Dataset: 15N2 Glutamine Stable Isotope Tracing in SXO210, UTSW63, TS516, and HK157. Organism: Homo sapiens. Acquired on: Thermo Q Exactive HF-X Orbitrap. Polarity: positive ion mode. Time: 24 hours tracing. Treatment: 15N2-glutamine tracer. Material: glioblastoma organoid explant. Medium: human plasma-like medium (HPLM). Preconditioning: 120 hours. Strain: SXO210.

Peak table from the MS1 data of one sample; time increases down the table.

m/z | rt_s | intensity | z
80.049 | 509 | 4.5e5 | -
130.022 | 509 | 1.9e5 | -
308.194 | 509 | 1.7e5 | -
154.017 | 509 | 1.5e5 | -
88.022 | 509 | 1.5e5 | -
419.315 | 509 | 1.3e5 | -
244.190 | 509 | 1.2e5 | -
245.059 | 509 | 1.1e5 | -
125.107 | 509 | 1.0e5 | -
359.148 | 509 | 9.5e4 | -
72.045 | 509 | 8.9e4 | -
95.085 | 509 | 8.8e4 | -
226.038 | 509 | 8.3e4 | -
171.076 | 510 | 5.9e5 | -
85.028 | 510 | 4.6e5 | -
225.208 | 510 | 4.5e5 | -
186.016 | 510 | 3.9e5 | -
368.028 | 510 | 3.8e5 | -
91.054 | 510 | 3.1e5 | -
82.065 | 510 | 1.9e5 | -
370.004 | 510 | 1.7e5 | -
76.022 | 510 | 1.7e5 | -
208.169 | 510 | 1.4e5 | -
213.094 | 510 | 1.3e5 | -
145.985 | 510 | 9.9e4 | -
142.032 | 510 | 9.4e4 | -
82.053 | 510 | 7.7e4 | -
192.024 | 511 | 6.4e5 | -
170.042 | 511 | 4.9e5 | -
207.998 | 511 | 4.1e5 | -
374.036 | 511 | 3.5e5 | -
365.105 | 511 | 3.3e5 | -
333.168 | 511 | 2.0e5 | -
245.113 | 511 | 1.2e5 | -
225.042 | 511 | 1.1e5 | -
148.065 | 512 | 5.8e5 | -
148.093 | 512 | 5.6e5 | -
212.101 | 512 | 3.0e5 | -
148.046 | 512 | 2.5e5 | -
257.113 | 512 | 1.5e5 | -
214.006 | 512 | 1.5e5 | -
373.097 | 512 | 9.9e4 | -
229.980 | 512 | 7.4e4 | -
162.072 | 513 | 4.4e5 | -
226.068 | 513 | 3.3e5 | -
212.038 | 513 | 1.6e5 | -
239.105 | 513 | 1.3e5 | -
195.122 | 513 | 1.3e5 | -
252.049 | 513 | 8.6e4 | -
97.076 | 513 | 8.3e4 | -
204.086 | 515 | 8.2e5 | -
200.032 | 515 | 4.9e5 | -
184.058 | 515 | 4.1e5 | -
242.042 | 515 | 2.0e5 | -
265.111 | 515 | 1.8e5 | -
117.067 | 515 | 8.8e4 | -
243.995 | 515 | 6.0e4 | -
145.062 | 516 | 3.5e5 | -
206.040 | 516 | 2.9e5 | -
199.180 | 516 | 2.0e5 | -
222.014 | 516 | 1.5e5 | -
99.057 | 516 | 1.0e5 | -
290.268 | 516 | 7.3e4 | -
212.084 | 516 | 6.4e4 | -
207.124 | 516 | 6.3e4 | -
134.117 | 517 | 2.3e5 | -
187.107 | 517 | 1.5e5 | -
185.092 | 517 | 8.7e4 | -
193.002 | 517 | 7.1e4 | -
389.229 | 517 | 5.1e4 | -
252.144 | 517 | 4.1e4 | -
172.116 | 518 | 6.4e4 | -
169.133 | 518 | 5.4e4 | -
164.128 | 518 | 4.9e4 | -
134.045 | 519 | 8.5e5 | -
162.079 | 519 | 4.2e5 | -
489.112 | 519 | 1.3e5 | -
88.039 | 519 | 1.3e5 | -
490.110 | 519 | 8.6e4 | -
178.009 | 519 | 8.3e4 | -
262.111 | 519 | 7.1e4 | -
212.105 | 519 | 6.5e4 | -
373.074 | 520 | 7.9e4 | -
97.040 | 521 | 1.2e5 | -
231.097 | 521 | 9.0e4 | -
239.063 | 521 | 8.0e4 | -
194.154 | 521 | 5.7e4 | -
398.851 | 521 | 4.8e4 | -
638.127 | 521 | 4.8e4 | -
128.082 | 521 | 4.7e4 | -
119.126 | 521 | 4.4e4 | -
217.082 | 523 | 5.4e5 | -
278.112 | 523 | 3.7e5 | -
369.000 | 523 | 1.6e5 | -
117.102 | 523 | 1.2e5 | -
375.008 | 523 | 1.2e5 | -
150.027 | 523 | 8.3e4 | -
541.035 | 523 | 7.9e4 | -
328.081 | 523 | 5.7e4 | -
262.150 | 523 | 3.8e4 | -
382.876 | 523 | 3.3e4 | -
293.097 | 524 | 5.5e5 | 1
372.070 | 524 | 4.6e5 | -
353.026 | 524 | 4.4e5 | -
167.034 | 524 | 2.4e5 | -
189.087 | 524 | 1.0e5 | -
497.070 | 524 | 9.2e4 | -
519.052 | 524 | 9.1e4 | -
255.037 | 524 | 8.4e4 | -
212.039 | 524 | 7.1e4 | -
160.060 | 524 | 6.9e4 | -
335.037 | 524 | 6.6e4 | -
390.982 | 524 | 6.4e4 | -
346.019 | 524 | 4.9e4 | -
661.081 | 524 | 4.8e4 | -
205.082 | 525 | 1.3e5 | -
248.953 | 525 | 1.0e5 | -
242.945 | 525 | 6.7e4 | -
285.119 | 525 | 5.5e4 | -
182.031 | 525 | 5.3e4 | -
90.093 | 525 | 5.0e4 | -
300.471 | 525 | 3.3e4 | -
210.998 | 526 | 5.1e5 | 1
213.050 | 526 | 6.9e4 | -
414.979 | 526 | 5.4e4 | -
399.005 | 526 | 5.3e4 | -
338.884 | 526 | 4.7e4 | -
73.065 | 526 | 4.7e4 | -
760.584 | 526 | 4.0e4 | -
212.053 | 527 | 8.8e5 | 1
190.071 | 527 | 6.6e5 | -
124.087 | 527 | 5.0e5 | -
226.971 | 527 | 3.1e5 | -
91.054 | 527 | 2.3e5 | -
228.026 | 527 | 1.9e5 | -
315.066 | 527 | 1.5e5 | 1
232.979 | 527 | 8.4e4 | -
252.024 | 527 | 5.9e4 | -
127.050 | 527 | 5.1e4 | -
155.154 | 527 | 4.8e4 | -
235.912 | 527 | 3.3e4 | -
355.080 | 528 | 1.0e5 | -
177.087 | 528 | 9.9e4 | -
219.097 | 528 | 5.3e4 | -
172.060 | 528 | 4.4e4 | -
337.049 | 528 | 4.3e4 | -
122.092 | 528 | 4.2e4 | -
472.062 | 529 | 7.3e4 | -
494.045 | 529 | 4.6e4 | -
214.116 | 529 | 4.0e4 | -
212.084 | 531 | 6.0e4 | -
138.055 | 531 | 5.4e4 | -
208.991 | 531 | 4.2e4 | -
186.076 | 531 | 4.1e4 | -
359.028 | 531 | 3.9e4 | -
373.998 | 531 | 3.4e4 | -
179.982 | 532 | 1.0e5 | -
241.985 | 532 | 9.0e4 | -
278.123 | 532 | 9.0e4 | -
257.959 | 532 | 4.6e4 | -
388.127 | 532 | 4.3e4 | -
327.008 | 532 | 4.0e4 | -
164.008 | 533 | 4.9e5 | -
259.128 | 533 | 3.2e5 | -
201.964 | 533 | 1.5e5 | -
122.056 | 533 | 1.1e5 | -
185.990 | 533 | 1.1e5 | -
190.050 | 533 | 1.0e5 | -
213.123 | 533 | 9.3e4 | -
156.081 | 533 | 7.5e4 | -
283.045 | 533 | 6.4e4 | -
266.173 | 533 | 5.5e4 | -
156.040 | 533 | 5.1e4 | -
343.012 | 533 | 5.0e4 | -
305.027 | 533 | 4.3e4 | -
290.145 | 533 | 3.5e4 | -
299.121 | 534 | 4.4e5 | 1
315.094 | 534 | 3.3e5 | -
84.081 | 534 | 2.3e5 | -
130.086 | 534 | 1.2e5 | -
220.003 | 534 | 1.1e5 | -
421.172 | 534 | 8.6e4 | -
204.990 | 534 | 7.9e4 | -
357.122 | 534 | 7.1e4 | -
278.136 | 534 | 7.1e4 | -
321.102 | 534 | 6.7e4 | -
156.113 | 534 | 5.7e4 | -
223.945 | 534 | 4.5e4 | -
98.071 | 534 | 4.0e4 | -
244.079 | 535 | 5.7e5 | -
205.035 | 535 | 8.2e4 | -
213.094 | 535 | 8.1e4 | -
89.079 | 535 | 7.9e4 | -
189.016 | 535 | 7.9e4 | -
369.078 | 535 | 7.1e4 | -
281.110 | 535 | 6.5e4 | -
120.966 | 535 | 5.9e4 | -
329.007 | 535 | 4.6e4 | -
212.120 | 535 | 4.6e4 | -
684.318 | 535 | 4.4e4 | -
344.227 | 535 | 3.7e4 | -
284.221 | 535 | 3.6e4 | -
124.039 | 535 | 3.5e4 | -
171.113 | 536 | 1.1e6 | -
219.026 | 536 | 3.6e5 | -
383.115 | 536 | 3.4e5 | -
212.089 | 536 | 2.0e5 | -
405.198 | 536 | 1.5e5 | -
399.143 | 536 | 1.3e5 | -
212.038 | 536 | 1.1e5 | -
85.041 | 536 | 1.1e5 | -
212.154 | 536 | 9.2e4 | -
194.085 | 536 | 8.3e4 | -
120.102 | 536 | 7.4e4 | -
231.133 | 536 | 6.4e4 | -
276.155 | 536 | 5.8e4 | -
195.003 | 536 | 5.4e4 | -
281.030 | 536 | 5.1e4 | -
262.104 | 536 | 4.9e4 | -
142.097 | 536 | 4.7e4 | -
590.424 | 536 | 4.7e4 | -
165.113 | 536 | 4.7e4 | -
212.070 | 536 | 4.6e4 | -
189.073 | 536 | 4.1e4 | -
154.005 | 536 | 3.4e4 | -
91.054 | 538 | 2.3e5 | -
302.019 | 538 | 6.0e4 | -
101.060 | 538 | 4.6e4 | -
303.060 | 538 | 4.4e4 | -
389.972 | 538 | 3.3e4 | -
173.021 | 539 | 2.7e5 | -
98.984 | 539 | 2.6e5 | -
222.084 | 539 | 5.1e4 | -
123.079 | 539 | 4.9e4 | -
139.112 | 539 | 3.6e4 | -
149.023 | 540 | 1.2e6 | -
346.008 | 540 | 4.9e5 | 1
560.077 | 540 | 4.6e5 | 1
124.087 | 540 | 4.5e5 | -
284.052 | 540 | 1.2e5 | -
231.023 | 540 | 1.1e5 | -
172.133 | 540 | 8.0e4 | -
582.059 | 540 | 7.8e4 | -
85.041 | 540 | 7.8e4 | -
93.045 | 540 | 6.6e4 | -
111.075 | 540 | 6.0e4 | -
367.991 | 540 | 5.7e4 | -
145.985 | 540 | 5.4e4 | -
80.948 | 540 | 4.7e4 | -
94.065 | 540 | 4.5e4 | -
216.984 | 540 | 4.3e4 | -
264.927 | 540 | 4.0e4 | -
123.084 | 541 | 4.2e5 | -
79.990 | 541 | 2.3e5 | -
122.084 | 541 | 1.8e5 | -
109.076 | 541 | 9.4e4 | -
156.081 | 541 | 8.9e4 | -
302.063 | 541 | 5.9e4 | -
222.055 | 541 | 5.6e4 | -
285.049 | 541 | 5.5e4 | -
311.995 | 541 | 4.6e4 | -
383.964 | 541 | 4.1e4 | -
117.066 | 541 | 3.8e4 | -
127.050 | 541 | 3.7e4 | -
219.134 | 541 | 3.5e4 | -
122.107 | 542 | 9.2e4 | -
200.058 | 542 | 6.7e4 | -
92.071 | 542 | 5.9e4 | -
240.094 | 542 | 4.3e4 | -
375.008 | 542 | 3.5e4 | -
238.128 | 542 | 3.3e4 | -
324.045 | 543 | 4.1e4 | -
378.989 | 544 | 5.1e4 | -
116.107 | 544 | 4.8e4 | -
325.042 | 544 | 4.5e4 | -
335.073 | 546 | 9.0e4 | -
74.071 | 546 | 8.1e4 | -
338.883 | 546 | 5.8e4 | -
296.102 | 546 | 4.4e4 | -
160.097 | 546 | 4.1e4 | -
387.150 | 546 | 3.8e4 | -
355.010 | 547 | 4.6e5 | 1
263.123 | 547 | 3.6e5 | -
359.006 | 547 | 1.6e5 | -
376.992 | 547 | 8.4e4 | -
188.092 | 547 | 4.4e4 | -
74.096 | 548 | 8.5e5 | -
270.148 | 548 | 5.0e4 | -
235.092 | 548 | 3.6e4 | -
212.085 | 548 | 3.3e4 | -
393.978 | 549 | 1.5e5 | -
225.208 | 549 | 1.1e5 | -
409.952 | 549 | 9.4e4 | -
115.095 | 549 | 5.0e4 | -
182.032 | 549 | 3.4e4 | -
371.996 | 550 | 7.2e5 | 1
387.970 | 550 | 2.5e5 | -
331.053 | 550 | 2.2e5 | -
258.109 | 550 | 1.7e5 | -
85.041 | 550 | 1.5e5 | -
699.023 | 550 | 7.4e4 | -
324.058 | 550 | 6.6e4 | -
365.206 | 550 | 5.7e4 | -
631.066 | 550 | 5.3e4 | -
431.934 | 550 | 4.7e4 | -
205.083 | 550 | 4.5e4 | -
155.081 | 550 | 4.4e4 | -
224.128 | 550 | 4.1e4 | -
241.092 | 550 | 3.5e4 | -
293.097 | 551 | 1.2e6 | 1
91.054 | 551 | 2.1e5 | -
351.012 | 551 | 1.5e5 | -
609.084 | 551 | 1.0e5 | -
620.099 | 551 | 8.6e4 | -
541.993 | 551 | 7.6e4 | -
112.050 | 551 | 6.4e4 | -
139.052 | 551 | 4.2e4 | -
452.320 | 551 | 4.2e4 | -
349.017 | 553 | 5.5e5 | -
190.011 | 553 | 1.0e5 | -
204.086 | 553 | 9.8e4 | -
138.055 | 553 | 9.3e4 | -
520.012 | 553 | 8.5e4 | -
205.985 | 553 | 6.4e4 | -
306.025 | 553 | 6.3e4 | -
447.067 | 553 | 5.1e4 | -
179.048 | 553 | 4.7e4 | -
151.096 | 553 | 4.7e4 | -
297.159 | 553 | 4.3e4 | -
214.969 | 554 | 2.5e5 | -
212.100 | 554 | 2.3e5 | -
212.101 | 554 | 1.8e5 | -
122.084 | 554 | 1.4e5 | -
608.087 | 554 | 1.4e5 | -
370.999 | 554 | 7.2e4 | -
109.101 | 554 | 6.1e4 | -
157.074 | 554 | 5.7e4 | -
171.005 | 554 | 5.1e4 | -
384.967 | 554 | 4.8e4 | -
228.089 | 554 | 4.0e4 | -
426.990 | 554 | 3.9e4 | -
230.943 | 555 | 1.6e5 | -
172.152 | 555 | 1.1e5 | -
630.069 | 555 | 8.1e4 | -
322.077 | 555 | 8.0e4 | -
292.946 | 555 | 5.0e4 | -
178.035 | 555 | 4.7e4 | -
128.082 | 555 | 4.6e4 | -
252.144 | 555 | 4.5e4 | -
119.126 | 555 | 4.4e4 | -
165.066 | 555 | 3.8e4 | -
308.920 | 555 | 3.7e4 | -
215.094 | 555 | 3.7e4 | -
168.029 | 556 | 2.3e5 | -
291.154 | 556 | 2.1e5 | -
186.076 | 556 | 7.5e4 | -
403.182 | 556 | 6.4e4 | -
386.153 | 556 | 4.2e4 | -
82.065 | 556 | 4.0e4 | -
91.054 | 557 | 2.2e5 | -
212.038 | 557 | 7.4e4 | -
301.042 | 557 | 6.5e4 | -
284.221 | 557 | 3.4e4 | -
428.035 | 558 | 4.2e5 | 1
450.017 | 558 | 7.5e4 | -
349.053 | 558 | 7.2e4 | -
253.008 | 558 | 5.5e4 | -
114.055 | 558 | 5.2e4 | -
118.084 | 558 | 4.8e4 | -
208.118 | 558 | 4.5e4 | -
398.849 | 558 | 3.3e4 | -
74.097 | 559 | 9.3e5 | -
74.060 | 559 | 7.1e5 | -
313.175 | 559 | 4.9e4 | -
124.087 | 561 | 4.8e5 | -
156.081 | 561 | 5.5e4 | -
188.129 | 561 | 4.2e4 | -
136.097 | 561 | 3.5e4 | -
85.041 | 562 | 7.9e4 | -
75.057 | 562 | 7.3e4 | -
97.028 | 563 | 1.1e5 | -
403.180 | 563 | 8.6e4 | -
291.129 | 563 | 7.3e4 | -
140.003 | 563 | 3.9e4 | -
170.117 | 563 | 3.6e4 | -
140.011 | 563 | 3.6e4 | -
266.172 | 563 | 3.5e4 | -
263.087 | 564 | 2.2e5 | 1
142.948 | 564 | 1.7e5 | -
200.164 | 564 | 4.4e4 | -
142.086 | 564 | 3.6e4 | -
285.068 | 565 | 1.4e5 | -
278.063 | 565 | 9.9e4 | -
331.053 | 565 | 6.2e4 | -
220.925 | 566 | 6.3e4 | -
75.057 | 566 | 5.0e4 | -
109.028 | 568 | 3.9e5 | -
283.018 | 568 | 3.4e5 | -
349.007 | 568 | 1.7e5 | -
320.974 | 568 | 7.7e4 | -
